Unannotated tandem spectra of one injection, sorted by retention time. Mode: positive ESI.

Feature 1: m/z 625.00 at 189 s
#1 305.158/100
#2 393.247/19
#3 455.116/15
#4 306.161/14
#5 127.040/5

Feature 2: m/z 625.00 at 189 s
#1 305.158/100
#2 393.247/21
#3 455.117/17
#4 306.161/15
#5 127.040/5
#6 394.251/4

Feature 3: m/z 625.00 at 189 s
#1 305.158/100
#2 393.248/24
#3 455.117/20
#4 306.162/13
#5 127.039/6
#6 394.250/5
#7 138.066/5

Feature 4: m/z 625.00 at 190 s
#1 305.158/100
#2 393.248/35
#3 455.117/32
#4 306.161/12
#5 127.039/10
#6 394.251/7
#7 138.066/6
#8 456.121/6
#9 150.078/5
#10 329.085/4

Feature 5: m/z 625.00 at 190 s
#1 305.158/100
#2 393.248/83
#3 455.116/70
#4 127.040/20
#5 394.250/16
#6 306.162/14
#7 456.121/12
#8 150.078/12
#9 138.066/10
#10 329.086/9
#11 551.197/7
#12 84.961/7
#13 279.094/6
#14 156.066/6
#15 451.217/6
#16 201.048/5
#17 212.129/5
#18 307.166/4

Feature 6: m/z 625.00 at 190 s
#1 393.247/100
#2 455.117/66
#3 305.158/41
#4 394.251/19
#5 127.039/17
#6 456.120/11
#7 329.085/9
#8 150.078/9
#9 551.195/7
#10 84.960/6
#11 306.161/5
#12 138.066/5
#13 451.215/5
#14 156.066/5
#15 279.093/4
#16 130.051/4
#17 201.048/4
#18 219.099/4

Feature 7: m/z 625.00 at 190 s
#1 393.248/100
#2 455.117/64
#3 394.250/20
#4 127.040/18
#5 305.158/15
#6 456.120/11
#7 329.085/9
#8 551.196/7
#9 84.960/6
#10 150.079/6
#11 201.048/5
#12 202.071/5
#13 279.094/5

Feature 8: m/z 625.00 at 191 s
#1 393.248/100
#2 455.117/77
#3 127.040/22
#4 394.251/19
#5 456.120/14
#6 329.085/12
#7 551.195/10
#8 305.158/7
#9 84.960/6
#10 279.094/6
#11 201.047/5
#12 471.092/4
#13 451.216/4
#14 156.066/4
#15 262.144/4
#16 120.082/4
#17 227.176/4
#18 130.050/4

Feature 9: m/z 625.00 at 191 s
#1 455.116/100
#2 393.248/80
#3 127.039/26
#4 551.195/18
#5 456.119/17
#6 394.250/15
#7 329.085/14
#8 84.960/7
#9 471.091/6
#10 262.144/6
#11 156.067/6
#12 279.095/5
#13 201.048/5
#14 393.116/5
#15 395.096/5
#16 130.051/5
#17 202.072/5
#18 120.081/5

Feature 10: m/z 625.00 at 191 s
#1 455.116/100
#2 393.248/42
#3 127.039/26
#4 551.195/23
#5 456.120/18
#6 329.085/13
#7 394.250/7
#8 471.091/5
#9 84.960/5
#10 201.048/5
#11 395.097/5
#12 393.116/5
#13 279.094/5
#14 552.198/4
#15 120.081/4
#16 156.066/4

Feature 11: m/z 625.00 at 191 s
#1 455.117/100
#2 127.039/28
#3 551.195/25
#4 393.248/20
#5 456.120/18
#6 329.085/14
#7 395.096/5
#8 552.198/5
#9 393.117/5
#10 471.090/5
#11 279.095/5
#12 84.960/5

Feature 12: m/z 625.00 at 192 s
#1 455.117/100
#2 127.039/26
#3 551.195/21
#4 456.120/18
#5 329.085/14
#6 393.247/10
#7 395.096/5
#8 471.091/5
#9 393.117/4
#10 552.199/4

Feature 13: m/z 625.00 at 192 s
#1 455.116/100
#2 127.040/26
#3 456.121/18
#4 329.085/14
#5 551.196/14
#6 395.095/5
#7 393.248/5
#8 393.117/5

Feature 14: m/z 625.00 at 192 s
#1 455.117/100
#2 127.039/24
#3 456.121/17
#4 329.085/13
#5 551.195/8
#6 395.095/5
#7 393.117/5
#8 379.100/5
#9 471.090/4

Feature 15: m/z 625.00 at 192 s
#1 455.116/100
#2 127.040/26
#3 456.120/18
#4 329.085/13
#5 395.095/6
#6 393.116/5
#7 379.100/5

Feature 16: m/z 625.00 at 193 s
#1 455.117/100
#2 127.040/29
#3 456.121/18
#4 329.085/14
#5 395.096/5
#6 393.117/5

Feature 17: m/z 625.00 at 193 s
#1 455.117/100
#2 127.039/33
#3 456.120/20
#4 329.085/15
#5 395.095/6
#6 393.116/6
#7 471.089/4

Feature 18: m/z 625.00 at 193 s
#1 455.118/100
#2 127.040/37
#3 456.121/21
#4 329.085/16
#5 395.096/7
#6 393.117/6
#7 471.090/5
#8 455.333/4

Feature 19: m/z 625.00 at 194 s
#1 455.117/100
#2 127.039/35
#3 456.121/21
#4 329.085/16
#5 395.096/6
#6 393.116/6
#7 471.089/4
#8 455.333/4
#9 457.122/4

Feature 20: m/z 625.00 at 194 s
#1 455.117/100
#2 127.039/30
#3 456.120/21
#4 329.085/17
#5 395.096/6
#6 393.117/6
#7 471.090/4

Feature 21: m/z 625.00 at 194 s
#1 455.117/100
#2 127.040/23
#3 456.121/19
#4 329.085/16
#5 395.096/5
#6 393.116/5
#7 579.191/5
#8 471.090/4

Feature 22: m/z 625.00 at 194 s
#1 455.117/100
#2 456.120/18
#3 127.039/18
#4 329.085/16
#5 579.190/10
#6 395.096/5
#7 393.117/5
#8 411.164/4

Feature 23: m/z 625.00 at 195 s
#1 455.117/100
#2 579.191/20
#3 456.121/18
#4 329.085/16
#5 127.039/15
#6 411.164/8
#7 393.248/7
#8 287.056/7
#9 389.178/6
#10 380.216/6
#11 156.068/5
#12 393.118/5
#13 395.097/5
#14 149.023/5
#15 275.148/5
#16 184.074/4
#17 84.960/4
#18 471.092/4

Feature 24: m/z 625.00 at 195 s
#1 455.117/100
#2 579.191/34
#3 393.246/18
#4 287.056/17
#5 456.121/17
#6 329.085/17
#7 389.178/15
#8 380.216/14
#9 127.040/13
#10 411.163/13
#11 184.074/11
#12 156.067/10
#13 279.095/10
#14 84.960/10
#15 202.071/9
#16 201.048/9
#17 149.023/9
#18 91.055/8

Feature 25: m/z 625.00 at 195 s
#1 455.117/100
#2 393.247/61
#3 579.191/57
#4 389.177/49
#5 287.056/45
#6 380.216/44
#7 184.073/38
#8 156.067/28
#9 202.072/28
#10 84.960/28
#11 104.108/27
#12 411.164/26
#13 279.095/25
#14 201.048/25
#15 495.243/20
#16 149.023/19
#17 219.098/19
#18 392.216/19

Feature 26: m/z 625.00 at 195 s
#1 393.247/100
#2 184.074/89
#3 380.216/79
#4 287.056/78
#5 389.177/77
#6 455.119/71
#7 104.107/57
#8 156.067/47
#9 84.960/45
#10 579.190/43
#11 202.070/41
#12 201.047/41
#13 279.094/39
#14 392.216/33
#15 411.162/31
#16 400.210/31
#17 495.241/30
#18 219.098/30

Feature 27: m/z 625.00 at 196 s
#1 393.247/100
#2 184.074/98
#3 287.056/85
#4 389.178/75
#5 380.216/71
#6 104.108/68
#7 156.066/53
#8 84.960/44
#9 202.071/44
#10 279.094/43
#11 201.047/38
#12 400.210/34
#13 392.217/34
#14 495.242/33
#15 455.119/33
#16 363.120/30
#17 411.164/29
#18 91.055/28

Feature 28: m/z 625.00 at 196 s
#1 393.247/100
#2 184.074/88
#3 287.056/80
#4 389.178/71
#5 156.067/58
#6 104.108/57
#7 380.216/55
#8 202.072/50
#9 279.095/49
#10 201.047/40
#11 84.960/39
#12 400.210/34
#13 495.243/33
#14 149.025/29
#15 91.055/28
#16 163.039/28
#17 219.098/27
#18 275.147/26

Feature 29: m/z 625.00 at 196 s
#1 393.247/100
#2 389.178/65
#3 287.056/63
#4 184.074/58
#5 156.067/49
#6 202.071/45
#7 380.216/40
#8 104.108/38
#9 279.094/33
#10 84.960/31
#11 495.241/28
#12 163.040/28
#13 201.048/27
#14 91.055/26
#15 219.099/26
#16 363.163/24
#17 551.196/23
#18 266.185/21

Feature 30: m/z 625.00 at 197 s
#1 393.247/100
#2 287.057/52
#3 389.177/51
#4 156.067/38
#5 184.074/37
#6 202.071/32
#7 84.960/31
#8 163.040/25
#9 363.161/25
#10 495.241/24
#11 380.216/23
#12 551.196/23
#13 279.094/23
#14 201.047/23
#15 104.108/22
#16 394.249/21
#17 91.054/19
#18 149.024/18

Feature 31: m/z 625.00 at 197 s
#1 393.247/100
#2 287.056/29
#3 389.178/28
#4 394.250/20
#5 363.163/18
#6 156.067/18
#7 84.960/16
#8 495.244/16
#9 202.071/15
#10 551.197/15
#11 279.094/15
#12 201.048/14
#13 163.039/14
#14 438.139/14
#15 184.074/13
#16 441.137/13
#17 411.164/12
#18 91.055/12

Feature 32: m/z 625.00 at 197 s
#1 393.248/100
#2 394.250/19
#3 287.056/18
#4 389.177/16
#5 363.163/15
#6 441.137/14
#7 551.196/11
#8 84.960/11
#9 156.066/11
#10 495.240/10
#11 202.072/10
#12 438.139/10
#13 411.163/9
#14 279.095/9
#15 201.047/9
#16 163.040/9
#17 91.055/8
#18 219.098/8

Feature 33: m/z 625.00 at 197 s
#1 393.247/100
#2 441.138/21
#3 394.250/21
#4 389.178/16
#5 363.163/16
#6 287.056/15
#7 551.196/11
#8 495.243/11
#9 411.163/10
#10 156.067/9
#11 84.960/9
#12 279.094/8
#13 201.047/8
#14 163.040/8
#15 219.098/7
#16 91.055/7
#17 438.139/7
#18 349.182/7

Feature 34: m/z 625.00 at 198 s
#1 393.248/100
#2 441.137/30
#3 389.177/24
#4 394.249/22
#5 363.163/22
#6 287.056/15
#7 551.197/14
#8 411.164/14
#9 84.960/12
#10 349.183/11
#11 495.241/11
#12 279.094/11
#13 201.048/10
#14 163.040/10
#15 156.067/10
#16 91.055/9
#17 202.071/9
#18 219.099/8

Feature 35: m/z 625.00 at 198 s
#1 393.247/100
#2 441.138/38
#3 389.178/37
#4 363.163/36
#5 551.196/35
#6 349.184/25
#7 411.164/24
#8 394.248/23
#9 287.056/20
#10 495.243/18
#11 84.960/17
#12 163.040/16
#13 279.095/16
#14 201.047/15
#15 156.068/15
#16 91.055/14
#17 202.072/13
#18 305.157/10

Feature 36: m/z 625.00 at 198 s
#1 551.196/100
#2 393.247/89
#3 363.163/60
#4 349.184/60
#5 389.177/58
#6 441.138/38
#7 287.057/32
#8 163.039/30
#9 411.162/29
#10 495.243/29
#11 279.096/25
#12 91.055/25
#13 84.960/25
#14 201.048/23
#15 394.246/22
#16 552.200/21
#17 156.068/21
#18 495.150/20

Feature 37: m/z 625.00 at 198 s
#1 551.196/100
#2 349.184/69
#3 363.164/43
#4 389.177/37
#5 393.248/31
#6 163.040/28
#7 495.241/22
#8 91.055/21
#9 552.199/21
#10 84.960/21
#11 287.056/20
#12 495.149/19
#13 279.095/18
#14 201.048/18
#15 441.139/18
#16 219.098/15
#17 156.067/15
#18 411.163/15

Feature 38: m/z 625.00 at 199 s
#1 551.196/100
#2 349.184/89
#3 363.164/43
#4 163.039/34
#5 389.178/27
#6 91.055/26
#7 495.241/19
#8 552.200/19
#9 84.960/19
#10 279.095/18
#11 156.068/18
#12 287.057/17
#13 201.048/17
#14 151.040/16
#15 202.073/16
#16 149.025/16
#17 219.098/15
#18 495.150/15

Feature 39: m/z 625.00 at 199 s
#1 349.184/100
#2 551.195/61
#3 363.163/35
#4 163.040/27
#5 91.055/21
#6 389.175/19
#7 495.240/17
#8 151.040/16
#9 350.187/16
#10 287.056/16
#11 84.960/15
#12 204.981/15
#13 357.020/15
#14 201.047/15
#15 279.095/14
#16 156.067/13
#17 149.024/13
#18 184.074/12

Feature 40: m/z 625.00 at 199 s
#1 349.184/100
#2 551.196/30
#3 363.163/27
#4 163.040/18
#5 204.981/16
#6 350.187/15
#7 357.020/15
#8 495.242/14
#9 149.024/13
#10 385.973/13
#11 91.055/13
#12 287.057/11
#13 202.073/11
#14 279.095/11
#15 445.162/11
#16 409.109/10
#17 84.960/10
#18 156.066/10

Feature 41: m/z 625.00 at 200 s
#1 349.184/100
#2 363.164/21
#3 204.981/17
#4 357.020/16
#5 350.187/15
#6 385.973/13
#7 551.197/12
#8 149.024/11
#9 389.145/11
#10 409.109/10
#11 280.156/10
#12 445.164/10
#13 495.242/9
#14 279.095/9
#15 91.055/9
#16 163.040/9
#17 84.960/9
#18 287.056/9

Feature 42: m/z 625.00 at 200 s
#1 349.184/100
#2 363.163/16
#3 350.188/15
#4 204.981/13
#5 357.019/12
#6 389.144/12
#7 280.155/11
#8 385.973/11
#9 409.110/9
#10 149.024/8
#11 495.242/8
#12 427.160/7
#13 445.163/7
#14 287.057/7
#15 279.095/7
#16 84.960/6
#17 91.055/6
#18 156.066/6

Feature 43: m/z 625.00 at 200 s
#1 349.184/100
#2 350.187/15
#3 363.164/13
#4 280.155/13
#5 204.982/9
#6 357.020/9
#7 389.144/8
#8 385.973/8
#9 445.161/7
#10 149.024/6
#11 409.108/6
#12 279.094/6
#13 495.240/6
#14 427.159/6
#15 287.057/6
#16 84.960/5
#17 201.047/5
#18 411.163/5

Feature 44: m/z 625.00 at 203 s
#1 349.184/100
#2 350.187/14
#3 347.121/11
#4 191.082/8
#5 363.163/6
#6 427.157/4

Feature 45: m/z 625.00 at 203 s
#1 349.184/100
#2 347.122/16
#3 350.188/15
#4 191.082/11
#5 427.157/7
#6 363.163/5
#7 245.138/4

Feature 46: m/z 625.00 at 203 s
#1 349.183/100
#2 347.121/20
#3 350.187/15
#4 191.082/12
#5 427.157/7
#6 363.163/6
#7 409.111/5

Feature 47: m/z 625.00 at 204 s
#1 349.184/100
#2 347.122/22
#3 350.188/14
#4 191.082/14
#5 363.163/8
#6 409.111/5
#7 427.158/4

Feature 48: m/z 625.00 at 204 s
#1 349.184/100
#2 347.122/23
#3 191.082/15
#4 350.187/15
#5 363.163/13
#6 409.110/5

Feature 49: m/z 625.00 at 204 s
#1 349.184/100
#2 347.122/19
#3 350.187/15
#4 191.082/13
#5 363.163/12

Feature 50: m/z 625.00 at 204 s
#1 349.184/100
#2 350.187/16
#3 347.122/15
#4 191.082/10
#5 363.163/9

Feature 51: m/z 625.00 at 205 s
#1 349.184/100
#2 347.122/16
#3 350.187/11
#4 191.082/10
#5 363.163/6

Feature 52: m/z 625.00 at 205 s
#1 349.184/100
#2 347.122/16
#3 350.189/12
#4 191.082/10

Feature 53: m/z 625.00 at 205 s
#1 349.184/100
#2 347.122/25
#3 350.187/15
#4 191.082/14

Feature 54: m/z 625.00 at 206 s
#1 349.184/100
#2 347.122/89
#3 191.082/49
#4 394.231/18
#5 348.125/15
#6 350.187/13
#7 307.129/12
#8 287.056/11
#9 325.140/8
#10 243.089/7
#11 506.332/6
#12 84.960/6
#13 377.147/5
#14 303.142/5
#15 201.047/5
#16 192.085/5
#17 279.094/5
#18 245.137/5

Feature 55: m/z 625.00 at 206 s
#1 347.122/100
#2 191.082/53
#3 349.184/38
#4 394.231/18
#5 348.125/16
#6 307.128/12
#7 287.056/11
#8 325.140/9
#9 303.142/7
#10 506.332/6
#11 377.146/6
#12 84.960/6
#13 243.088/6
#14 201.048/5
#15 279.094/5
#16 192.086/5
#17 173.070/5
#18 245.137/5

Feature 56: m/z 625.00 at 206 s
#1 347.121/100
#2 191.082/52
#3 348.125/16
#4 394.231/14
#5 307.129/12
#6 349.184/11
#7 325.139/9
#8 287.055/9
#9 192.085/6
#10 303.141/5
#11 377.147/4

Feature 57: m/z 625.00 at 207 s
#1 347.122/100
#2 191.082/51
#3 348.125/16
#4 307.129/12
#5 394.231/9
#6 325.140/9
#7 192.085/6
#8 287.056/6

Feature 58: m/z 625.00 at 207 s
#1 347.122/100
#2 191.082/49
#3 348.125/17
#4 307.130/12
#5 325.140/9
#6 394.232/7
#7 192.085/5
#8 287.056/5

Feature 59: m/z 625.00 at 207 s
#1 347.122/100
#2 191.082/49
#3 348.125/17
#4 307.130/13
#5 325.140/8
#6 394.232/8
#7 192.085/5
#8 287.056/5

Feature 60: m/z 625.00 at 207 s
#1 347.122/100
#2 191.082/51
#3 348.125/17
#4 307.129/13
#5 394.232/12
#6 325.140/9
#7 287.056/7
#8 192.085/6

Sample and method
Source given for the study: cover crops
Sample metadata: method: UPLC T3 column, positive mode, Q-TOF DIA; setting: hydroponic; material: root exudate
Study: CoverCrop RootExudates LCMS/MS DIA
Keywords: cover crops, root exudates
